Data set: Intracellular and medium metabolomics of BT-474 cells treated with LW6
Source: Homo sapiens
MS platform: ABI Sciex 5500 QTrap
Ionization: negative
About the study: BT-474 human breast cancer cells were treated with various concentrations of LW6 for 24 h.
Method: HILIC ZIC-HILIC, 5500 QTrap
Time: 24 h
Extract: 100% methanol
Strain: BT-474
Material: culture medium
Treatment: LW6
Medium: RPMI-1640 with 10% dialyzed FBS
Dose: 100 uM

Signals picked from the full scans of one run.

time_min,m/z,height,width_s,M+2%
6.80,115.004,9.1e4,6,-
6.88,73.033,5.3e4,11,-
6.88,115.004,2.5e4,5,-
6.88,99.009,8.4e3,10,-
7.23,120.012,1.8e6,12,-
7.23,74.007,5.4e5,10,-
7.23,115.004,1.0e4,5,-
7.31,115.004,2.7e4,5,-
7.43,71.014,1.7e4,18,-
7.43,78.960,7.9e2,8,-
7.45,71.014,5.8e4,11,-
7.47,115.004,1.6e5,14,-
8.41,71.014,9.4e3,13,-
8.60,111.009,2.3e4,50,-
11.28,173.009,6.6e3,142,-
12.90,156.078,1.6e5,20,-
12.93,131.083,2.5e6,20,-
